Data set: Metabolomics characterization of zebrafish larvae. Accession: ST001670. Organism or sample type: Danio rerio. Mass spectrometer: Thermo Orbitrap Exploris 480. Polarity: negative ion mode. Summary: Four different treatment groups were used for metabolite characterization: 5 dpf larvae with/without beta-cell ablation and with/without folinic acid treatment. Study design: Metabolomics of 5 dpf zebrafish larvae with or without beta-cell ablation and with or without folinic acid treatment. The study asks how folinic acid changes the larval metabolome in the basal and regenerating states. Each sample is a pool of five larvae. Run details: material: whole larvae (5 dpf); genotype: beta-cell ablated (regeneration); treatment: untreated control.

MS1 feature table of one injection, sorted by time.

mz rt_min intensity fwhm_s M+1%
301.683 2.71 1.1e5 3 -
92.838 2.71 1.1e5 6 -
260.780 2.71 1.0e5 11 -
270.117 2.71 9.8e4 9 -
327.175 2.71 9.2e4 9 -
225.113 2.71 8.7e4 16 -
342.059 2.71 7.7e4 4 -
897.548 2.71 7.5e4 16 -
774.537 2.71 7.5e4 10 -
367.178 2.71 7.0e4 7 -
815.674 2.71 6.1e4 12 -
194.028 2.71 5.9e4 3 -
346.133 2.71 5.7e4 5 -
332.560 2.71 5.7e4 3 -
167.035 2.72 5.4e5 5 9
79.030 2.72 5.1e5 21 -
173.118 2.72 3.5e5 4 -
216.981 2.72 2.9e5 4 -
301.166 2.72 2.1e5 4 -
397.114 2.72 1.9e5 5 20
387.145 2.72 1.9e5 4 26
238.018 2.72 1.6e5 4 -
201.040 2.72 1.6e5 9 -
226.021 2.72 1.5e5 4 -
280.123 2.72 1.5e5 6 -
519.260 2.72 1.4e5 5 31
322.133 2.72 1.0e5 6 -
123.045 2.72 7.5e4 4 -
330.273 2.72 5.4e4 6 -
266.933 2.74 4.3e5 5 -
264.935 2.74 4.2e5 5 -
310.097 2.74 2.9e5 4 -
187.134 2.74 2.5e5 4 -
292.094 2.74 1.8e5 3 -
300.939 2.74 1.6e5 6 -
334.133 2.74 1.4e5 5 -
165.056 2.74 1.2e5 9 -
167.020 2.74 9.3e4 5 -
368.012 2.74 7.7e4 3 -
328.213 2.74 6.4e4 3 -
214.029 2.74 6.1e4 4 -
382.169 2.74 5.8e4 3 -
240.161 2.74 5.4e4 3 -
184.001 2.75 5.4e5 6 11
183.502 2.75 2.2e5 4 -
165.019 2.75 2.0e5 11 -
392.084 2.75 1.1e5 4 -
138.050 2.75 7.7e4 10 -
214.108 2.75 7.5e4 3 -
116.929 2.76 5.8e5 14 -
519.202 2.76 2.6e5 7 39
189.077 2.76 2.1e5 4 -
247.003 2.76 1.8e5 3 -
117.092 2.76 1.7e5 4 -
773.534 2.76 1.2e5 15 -
256.784 2.76 9.7e4 9 -
243.124 2.76 9.2e4 10 -
347.207 2.76 8.8e4 5 -
101.061 2.76 7.6e4 4 -
332.118 2.76 7.6e4 6 -
174.086 2.76 7.4e4 7 -
313.050 2.76 6.9e4 5 -
202.091 2.76 6.4e4 4 -
213.026 2.76 5.9e4 5 -
143.979 2.76 5.6e4 4 -
285.171 2.76 5.5e4 9 -
275.150 2.77 5.3e5 3 11
309.280 2.77 3.5e5 14 21
183.103 2.77 3.2e5 7 10
265.110 2.77 2.2e5 5 -
186.067 2.77 2.1e5 4 -
311.071 2.77 1.8e5 4 -
329.270 2.77 1.7e5 12 -
537.213 2.77 1.5e5 5 29
187.098 2.77 1.3e5 11 -
287.150 2.77 1.2e5 7 -
176.817 2.77 1.2e5 14 -
127.004 2.77 1.1e5 5 -
197.082 2.77 1.1e5 4 -
92.838 2.77 1.1e5 5 -
316.991 2.77 1.0e5 3 -
211.134 2.77 9.9e4 5 -
188.002 2.77 9.6e4 5 -
215.092 2.77 9.2e4 6 -
273.134 2.77 8.9e4 11 -
155.108 2.77 8.2e4 3 -
255.124 2.77 8.0e4 5 -
143.482 2.77 7.8e4 4 -
329.107 2.77 7.6e4 5 -
200.031 2.77 7.2e4 4 -
331.140 2.77 6.6e4 7 -
405.249 2.77 6.4e4 9 -
473.276 2.77 5.7e4 3 -
898.552 2.77 5.4e4 9 -
142.981 2.78 5.3e5 6 -
224.060 2.78 1.8e5 4 -
192.034 2.78 1.4e5 4 -
153.086 2.78 1.3e5 9 -
286.969 2.78 1.0e5 6 -
375.202 2.78 6.0e4 8 -
193.051 2.79 3.7e5 4 -
204.067 2.79 3.1e5 4 -
250.076 2.79 1.4e5 5 -
130.931 2.79 1.4e5 16 -
212.023 2.79 1.1e5 5 -
170.082 2.79 9.9e4 4 -
545.279 2.79 9.1e4 5 -
146.908 2.79 6.9e4 8 -
127.040 2.79 6.1e4 8 -
419.229 2.79 5.8e4 5 -
265.750 2.79 5.4e4 5 -
399.145 2.80 3.4e5 5 20
265.978 2.80 2.9e5 3 -
246.073 2.80 2.8e5 4 -
300.157 2.80 2.6e5 5 -
267.976 2.80 2.6e5 4 -
294.062 2.80 2.1e5 3 -
106.041 2.80 1.6e5 8 -
475.066 2.80 1.6e5 4 -
364.123 2.80 1.5e5 3 -
214.833 2.80 1.2e5 7 -
550.279 2.80 1.2e5 4 -
241.108 2.80 1.1e5 8 -
116.934 2.80 1.1e5 18 -
303.138 2.80 1.1e5 3 -
143.071 2.80 1.0e5 7 -
477.590 2.80 9.2e4 3 -
477.249 2.80 8.0e4 5 -
304.660 2.80 7.4e4 5 -
245.096 2.80 6.9e4 3 -
201.077 2.80 6.7e4 14 -
343.162 2.80 5.8e4 3 -
265.075 2.82 3.2e5 6 -
222.029 2.82 3.0e5 4 -
241.073 2.82 1.5e5 4 -
168.041 2.82 1.4e5 5 -
145.087 2.82 1.3e5 14 -
257.102 2.82 1.2e5 4 -
112.015 2.82 1.2e5 6 -
224.026 2.82 1.0e5 3 -
105.038 2.82 6.5e4 6 -
156.041 2.82 5.6e4 5 -
171.030 2.82 5.5e4 6 -
188.531 2.83 5.7e5 4 17
238.076 2.83 5.0e5 4 -
251.059 2.83 4.1e5 7 -
264.091 2.83 4.0e5 5 -
233.030 2.83 1.2e5 6 -
248.060 2.83 1.1e5 8 -
236.093 2.83 6.8e4 3 -
226.145 2.83 6.6e4 4 -
207.103 2.83 5.9e4 4 -
313.637 2.83 5.6e4 3 -
517.211 2.84 5.0e5 4 24
193.035 2.84 4.8e5 5 -
255.078 2.84 4.8e5 3 -
217.108 2.84 4.1e5 4 -
286.003 2.84 3.3e5 3 -
343.149 2.84 2.8e5 4 51
123.902 2.84 2.8e5 10 -
319.140 2.84 2.2e5 3 -
444.123 2.84 2.0e5 3 -
297.088 2.84 1.5e5 3 -
413.182 2.84 1.4e5 5 -
312.629 2.84 1.4e5 3 -
378.069 2.84 1.4e5 3 -
296.096 2.84 1.4e5 3 -
172.007 2.84 1.2e5 4 -
128.018 2.84 1.2e5 3 -
286.204 2.84 1.1e5 4 -
297.058 2.84 1.1e5 4 -
237.088 2.84 1.0e5 6 -
447.260 2.84 1.0e5 5 -
352.043 2.84 9.7e4 3 -
591.353 2.84 8.4e4 5 -
280.119 2.84 8.3e4 3 -
405.213 2.84 7.9e4 3 -
390.138 2.84 7.3e4 4 -
201.113 2.84 7.3e4 15 -
132.929 2.84 6.9e4 16 -
577.151 2.84 6.9e4 3 -
359.114 2.84 5.8e4 3 -
271.155 2.84 5.8e4 11 -
139.004 2.84 5.6e4 4 -
331.158 2.84 5.5e4 5 -
228.084 2.85 1.9e5 4 -
322.123 2.85 1.9e5 3 -
271.039 2.85 1.7e5 4 -
589.338 2.85 1.6e5 4 -
204.104 2.85 1.6e5 7 -
125.900 2.85 1.3e5 12 -
578.134 2.85 1.1e5 3 -
212.835 2.85 1.0e5 9 -
191.020 2.85 9.2e4 3 -
810.525 2.85 8.8e4 26 57
215.129 2.85 8.8e4 5 -
225.077 2.85 8.5e4 5 -
417.213 2.85 6.7e4 13 -
97.030 2.86 4.8e5 4 -
503.196 2.86 4.8e5 4 26
